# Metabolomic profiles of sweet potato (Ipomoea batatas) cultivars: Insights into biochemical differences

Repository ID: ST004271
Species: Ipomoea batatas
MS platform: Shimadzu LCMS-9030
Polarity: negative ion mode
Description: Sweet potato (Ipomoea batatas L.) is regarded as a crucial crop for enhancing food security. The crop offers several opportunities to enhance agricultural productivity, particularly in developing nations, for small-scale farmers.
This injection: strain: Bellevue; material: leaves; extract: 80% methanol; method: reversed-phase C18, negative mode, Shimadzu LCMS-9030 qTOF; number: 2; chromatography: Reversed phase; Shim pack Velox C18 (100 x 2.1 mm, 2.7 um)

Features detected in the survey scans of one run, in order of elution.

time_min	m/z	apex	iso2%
4.74	959.2555	1.1e3	-
4.74	397.1643	1.8e3	-
4.74	603.1578	1.1e3	-
4.74	322.2033	9.8e2	-
4.75	521.2302	1.8e3	-
4.75	313.0205	1.4e3	-
4.75	479.2051	3.9e3	-
4.75	557.1713	2.2e3	-
4.76	481.2038	1.4e3	-
4.76	745.2485	9.9e2	-
4.76	586.2019	9.8e2	-
4.76	727.2297	2.4e3	-
4.76	411.0258	9.7e2	-
4.76	531.2259	9.6e2	-
4.77	543.3187	2.1e3	-
4.77	647.4291	1.6e3	-
4.77	480.2076	1.1e3	-
4.77	575.2147	1.6e3	-
4.77	501.3083	1.5e3	-
4.77	313.0055	1.4e3	-
4.78	537.2845	2.6e3	39
4.78	669.2546	2.4e3	-
4.78	671.2682	1.5e3	-
4.78	591.3037	1.2e3	-
4.78	589.2882	9.5e2	-
4.78	396.0324	1.4e3	-
4.78	731.3278	1.4e3	-
4.79	741.3568	1.3e3	-
4.79	661.2470	1.1e3	-
4.79	647.3927	9.4e2	-
4.79	567.2585	9.4e2	-
4.80	647.4103	1.9e3	-
4.80	547.3136	1.4e3	-
4.80	689.3765	1.2e3	-
4.80	577.2846	1.2e3	-
4.80	733.3670	1.8e3	-
4.80	489.2142	9.6e2	-
4.81	735.3810	1.2e3	-
4.81	515.2479	1.2e3	-
4.82	463.0892	1.5e3	-
